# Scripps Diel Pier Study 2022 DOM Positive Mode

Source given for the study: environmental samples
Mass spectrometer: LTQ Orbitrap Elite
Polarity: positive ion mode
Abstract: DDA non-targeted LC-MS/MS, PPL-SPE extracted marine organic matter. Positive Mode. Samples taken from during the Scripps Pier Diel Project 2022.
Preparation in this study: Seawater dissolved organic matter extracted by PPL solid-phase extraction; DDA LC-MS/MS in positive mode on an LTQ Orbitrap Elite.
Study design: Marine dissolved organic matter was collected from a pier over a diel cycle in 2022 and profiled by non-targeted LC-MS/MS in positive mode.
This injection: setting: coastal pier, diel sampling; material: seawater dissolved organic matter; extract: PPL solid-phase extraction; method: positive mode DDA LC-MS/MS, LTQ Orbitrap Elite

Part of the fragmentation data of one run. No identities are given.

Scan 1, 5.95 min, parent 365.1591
strong (>30%): 365.1547
medium (5-30%): 333.1455 305.1496 337.1470 291.1343 301.1159
weak (<5%): 347.1596 305.1138 360.0008 323.1661 288.2036 287.1282 277.0851 135.0793 232.8220 151.0749 301.0788 161.0958 189.0911 84.9243 224.1236 273.1479 213.9704 202.1930 225.2436 89.0128 181.1431 124.9682

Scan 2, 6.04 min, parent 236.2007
strong (>30%): 224.0618 192.0567 216.0567 220.0516 191.1427 168.0567 200.0620
medium (5-30%): 236.1985 215.0480 233.0375 211.0539 140.0613 230.0721 196.0513 228.0562 187.0536 212.0612 204.0565
weak (<5%): 221.0952

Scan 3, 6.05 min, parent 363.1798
strong (>30%): 363.1840 345.1695 303.1612
medium (5-30%): 331.1288 303.1322 287.1290 345.2588 335.1303 313.1795
weak (<5%): 203.1075 345.2174 335.1700 229.1231 345.1358 259.1344 335.0922 321.0862 143.1710 130.1155 197.0981 125.8949 197.9188 67.9308 276.1554 321.1474 151.0755 265.0685 245.1201

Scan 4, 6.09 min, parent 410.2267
strong (>30%): 410.2267
weak (<5%): 164.1066 154.0857 372.2527 310.1735 208.1326 373.2548

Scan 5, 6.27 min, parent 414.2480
strong (>30%): 183.1007 165.0910 143.0703 333.1709 396.1853 201.1124 123.0806 408.0000 378.2423 337.1280 351.1809 337.1657 112.1120 347.1496 354.1408 379.1363 319.1550 223.1329 125.0593 382.1341 233.9316 221.1166 351.1456 379.1749 347.1133 305.1398 386.1609 254.1765

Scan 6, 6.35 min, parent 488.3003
strong (>30%): 488.3075
medium (5-30%): 110.0959 470.3086
weak (<5%): 356.1158 426.3195 359.8275 470.2248 165.0665 437.6884 474.9958 341.2761 372.6994 146.9523 141.9730 185.8823 61.8875 61.9181 51.0084 50.9967

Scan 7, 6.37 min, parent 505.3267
strong (>30%): 487.3156 505.3300
medium (5-30%): 469.3051 389.2785
weak (<5%): 487.1346 487.2277 446.2481

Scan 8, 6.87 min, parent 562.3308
strong (>30%): 562.3317
medium (5-30%): 544.3214 488.2943 156.1015 526.3105 545.3240
weak (<5%): 543.3256 489.2961 487.3004 470.2834 525.3154 527.3141 508.3002 157.1050 452.2747 102.0545 471.2852 469.2908

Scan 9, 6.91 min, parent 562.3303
strong (>30%): 544.3778 488.2911
medium (5-30%): 458.2044 543.3734 482.3092 142.0867 156.1022 526.3154 544.3253 542.3704 518.2325 230.1391 256.1104 239.8723 366.0345 209.7728
weak (<5%): 279.8648 200.9228 206.7695 417.1602 80.9715 432.9368 310.2165 162.0339 444.0693 281.9070 512.7524 502.2811

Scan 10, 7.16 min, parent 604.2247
strong (>30%): 210.1486 136.1117 211.1521
medium (5-30%): 137.1150
weak (<5%): 178.1221

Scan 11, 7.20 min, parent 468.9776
strong (>30%): 468.9770
medium (5-30%): 174.0673 169.0129 175.0747
weak (<5%): 186.0156 326.9510 300.9716 342.0723 176.0787 324.0621

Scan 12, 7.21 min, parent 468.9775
strong (>30%): 468.9772
medium (5-30%): 174.0674 169.0130 175.0750
weak (<5%): 186.0158 342.0730 326.9510 300.9717 324.0623

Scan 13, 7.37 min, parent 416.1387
strong (>30%): 380.1613 416.1364 304.1459
medium (5-30%): 322.1561 323.0959 211.1115 259.1241 358.1335 268.1680 287.1195 219.0928 276.1523 251.1422 267.0700 407.9980
weak (<5%): 217.0771 356.1521 295.1011 398.2017 352.1609 227.1423

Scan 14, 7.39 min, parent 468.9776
strong (>30%): 468.9774
medium (5-30%): 174.0674
weak (<5%): 169.0130 175.0749 186.0157 342.0729 326.9509 300.9717 176.0788

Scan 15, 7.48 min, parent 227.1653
strong (>30%): 199.1117 199.0754 185.0950

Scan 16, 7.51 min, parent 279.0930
strong (>30%): 279.0932
medium (5-30%): 219.0563
weak (<5%): 233.1319 255.0216 251.1054 237.1276 251.1436

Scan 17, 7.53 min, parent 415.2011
strong (>30%): 415.2005
medium (5-30%): 414.2759
weak (<5%): 415.1311 415.2837 415.1566 415.1010

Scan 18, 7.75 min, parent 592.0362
strong (>30%): 372.1478 592.0347 374.1450
medium (5-30%): 258.1247 574.0261 454.0714 354.1373
weak (<5%): 411.9797 260.1208 96.0803 429.9892 240.1144 336.1713 556.0687 204.1378 452.0728 356.1338 110.0957 538.0470 336.1262

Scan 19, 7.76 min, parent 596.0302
strong (>30%): 374.1453 596.0304 375.1485 376.1428
medium (5-30%): 372.1481 373.1514 260.1218 258.1248 96.0803 377.1457 456.0692 259.1284 356.1349 578.0195
weak (<5%): 261.1257 431.9886 110.0959 413.9781 454.0713 98.0959 433.9845 204.1379 242.1111 357.1386 577.0250 457.0728 240.1146 455.0739

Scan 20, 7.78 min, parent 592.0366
strong (>30%): 372.1482 592.0355 374.1452
medium (5-30%): 258.1250 574.0250 454.0728 354.1377
weak (<5%): 429.9901 260.1211 96.0802 411.9795 240.1149 556.0638 336.1707 452.0741 110.0960 204.1377 302.0732 356.1355 373.1524 292.0284

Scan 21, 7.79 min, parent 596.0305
strong (>30%): 374.1451 596.0302 375.1480 376.1425 373.1509
medium (5-30%): 372.1479 260.1218 258.1249 259.1279 578.0208 96.0802 456.0682 377.1454 356.1349 261.1265
weak (<5%): 454.0703 577.0255 455.0756 204.1374 184.0727 431.9902 357.1388 358.1330 304.0725 222.1475 126.0906 242.1110 240.1151

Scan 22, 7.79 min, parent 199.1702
strong (>30%): 193.0645 187.0538
medium (5-30%): 169.0644 179.0487 165.0695 175.0539 174.0459 189.0698
weak (<5%): 155.0482 145.0647 191.0486 163.0536 127.0534

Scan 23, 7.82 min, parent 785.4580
strong (>30%): 785.4559
medium (5-30%): 725.4344 224.9224 707.4326 767.4544 240.2229
weak (<5%): 210.0714 240.7560 447.8823 415.6512 251.9979 74.9254 315.0225 424.3064 289.7256 60.0031 315.1320 183.8334 118.9081 287.1247 365.7767 174.9580 76.0481 78.9528

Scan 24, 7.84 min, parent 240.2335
strong (>30%): 240.2315
weak (<5%): 183.1740

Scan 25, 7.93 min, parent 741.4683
strong (>30%): 741.4661
medium (5-30%): 681.4446 682.4617 251.1164
weak (<5%): 220.2761 579.1035 207.8970 560.0516 497.0677 134.0616 138.8526 205.0118 123.9399 62.9646 582.1066 174.0358 197.9448 267.0519 89.0485 74.0360 126.0565 70.0474

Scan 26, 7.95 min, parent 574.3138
strong (>30%): 538.3378
medium (5-30%): 263.1258 264.1307 260.1528 130.0869 367.8672 232.7480 230.1378 183.0876 124.0388 268.1930 323.8189 62.0286 142.8971

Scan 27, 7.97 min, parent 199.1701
strong (>30%): 193.0645 187.0539
medium (5-30%): 169.0644 179.0487 165.0697 175.0540 174.0463 189.0694
weak (<5%): 155.0488 191.0494 145.0645

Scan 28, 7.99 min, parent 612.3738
strong (>30%): 612.3765 594.3613 520.3622 286.1641
medium (5-30%): 538.3706 316.1736 576.3468 165.0904 155.0701 281.1734 121.1008 96.0439 95.0852 464.1994 314.1955 258.1313 466.1913 84.0435 143.0691 566.3680 107.0847 217.1593 109.1001 558.3447 263.1624 161.1311 183.0999 212.1283

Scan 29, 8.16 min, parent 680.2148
strong (>30%): 662.4235 504.7426 167.1075 90.8778 643.3939 661.4291 298.2024 552.3627 192.1391 149.0956 147.0805 267.1742 92.9382 104.1066 184.0735 430.1434 265.0551 482.1234 124.1283 230.2388 269.2669 135.0800 177.0928 119.0847 126.0918 223.2780 231.2432 120.0569

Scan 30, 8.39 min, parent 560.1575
strong (>30%): 528.3720 140.1067 127.0323 184.0726 96.0804 95.0848 421.9582 288.0122 256.9342 524.3110 472.0968 347.0816 169.1006 429.2438 111.9848 137.0962 440.1025 66.0007 190.0132

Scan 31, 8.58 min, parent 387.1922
strong (>30%): 331.1297
medium (5-30%): 175.0187 275.0673 231.0778
weak (<5%): 327.1583 355.1524 327.1942 83.0469 369.2044 355.1895

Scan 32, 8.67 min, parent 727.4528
strong (>30%): 695.4241
medium (5-30%): 677.4146 405.2757 513.3442 512.3397
weak (<5%): 659.4116 586.5753 250.7290 103.9999

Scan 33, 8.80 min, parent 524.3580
strong (>30%): 524.3571
weak (<5%): 86.0960 181.0258 161.1323 361.2377 119.0851 333.2409 91.0539

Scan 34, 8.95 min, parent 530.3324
strong (>30%): 432.3462
medium (5-30%): 270.2057 530.3292 527.9996
weak (<5%): 498.2219 133.1000 109.0638 107.0848 512.2711 132.0644 121.1010 161.0955 135.0793 241.1228 93.0691 151.0745 171.1165 184.0725 494.3644 293.1541 243.1007 226.1778 151.1111 181.0853 147.1172 485.3072 414.3343 60.0642

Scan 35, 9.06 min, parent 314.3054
strong (>30%): 314.3069
weak (<5%): 118.0857 295.0192

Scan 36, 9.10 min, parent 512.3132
strong (>30%): 476.3357 512.3147
medium (5-30%): 373.2732 476.2762
weak (<5%): 52.9264 200.1287 254.1167 56.9233 100.1123 504.0045 480.2394 97.0647 177.0912 55.0178 93.0698 95.0855 165.0908 81.0702 195.1030

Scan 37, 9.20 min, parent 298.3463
strong (>30%): 298.3457 298.0765
medium (5-30%): 297.2973
weak (<5%): 298.3035 298.1312 298.3160 298.2853 297.0651

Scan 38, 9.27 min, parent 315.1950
strong (>30%): 315.1970 187.1112
medium (5-30%): 269.1888 255.1369 297.1861 227.1423 255.1732 283.1683 241.1581 213.1266 199.1110
weak (<5%): 241.1211 173.0956 283.1343 147.0800 135.0799 185.0965 107.0851 273.1477 145.1011 297.1503 201.1269 133.1011 227.1774 161.0954 171.1163 269.1538 227.1065

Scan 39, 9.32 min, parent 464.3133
strong (>30%): 464.3130 428.3358
medium (5-30%): 325.2728
weak (<5%): 254.1144 100.1117 200.1273 153.0649 97.0644 428.2888 456.0013

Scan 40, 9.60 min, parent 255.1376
strong (>30%): 255.1373
medium (5-30%): 255.0229
weak (<5%): 255.1710 255.0806 254.1026 255.2091 255.0977

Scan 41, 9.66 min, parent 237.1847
strong (>30%): 237.1846
medium (5-30%): 237.0706
weak (<5%): 237.1285 237.1550 237.1380

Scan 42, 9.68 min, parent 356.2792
strong (>30%): 296.1700 255.9908 341.1389 324.1639 338.2169 338.1797 296.1345 324.1982 203.9789 324.1287 328.1960 145.8758 73.9285
medium (5-30%): 311.6868 272.0942 58.9100 78.9257 60.0881

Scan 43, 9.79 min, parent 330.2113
strong (>30%): 330.2064
medium (5-30%): 218.0805 232.0961 169.1038 229.1255
weak (<5%): 220.0961 298.1888 260.1274 270.1911 90.0543 219.0902 199.0485 274.1460 246.1545 186.1317 312.2035 270.1587 310.0433 234.1137 318.0453 256.1785 125.8860 218.0521 214.1315 297.8533 74.8763 129.0547 174.1357

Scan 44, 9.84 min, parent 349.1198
strong (>30%): 349.1199 274.1191
medium (5-30%): 259.0956
weak (<5%): 245.0802

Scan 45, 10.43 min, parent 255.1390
strong (>30%): 255.1372 255.0225
medium (5-30%): 255.1163 255.0827 255.1711
weak (<5%): 254.1072 255.2314 255.2091 254.1925 254.2470 254.0140

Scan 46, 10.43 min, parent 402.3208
strong (>30%): 140.0370
medium (5-30%): 390.0466 392.0606 386.0146 388.0287 385.0018 351.2482 114.8611 309.0738 53.9743 79.0497 73.8987

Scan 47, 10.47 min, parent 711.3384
strong (>30%): 711.3370
weak (<5%): 79.0362 638.3058 79.0409 652.3176 639.3115

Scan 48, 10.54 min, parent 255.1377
strong (>30%): 255.1371 255.0223
medium (5-30%): 255.1160 255.0820
weak (<5%): 254.1071 255.1706 255.2106 254.0143 254.1902

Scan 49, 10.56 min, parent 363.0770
strong (>30%): 363.0770
weak (<5%): 348.0535

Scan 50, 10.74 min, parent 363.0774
strong (>30%): 363.0769
weak (<5%): 348.0534

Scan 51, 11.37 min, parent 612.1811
strong (>30%): 357.0662 239.0943 355.0689 91.0569 356.0704 299.0607 301.0583 167.0549
medium (5-30%): 375.0782 241.0914 420.9928 240.0943 114.0726 285.0074 373.0793 303.0194 300.0627 287.0119 268.9767 305.0180 374.0811 286.0109 418.9973 346.9747 270.9767 149.0440 417.0356 288.9870
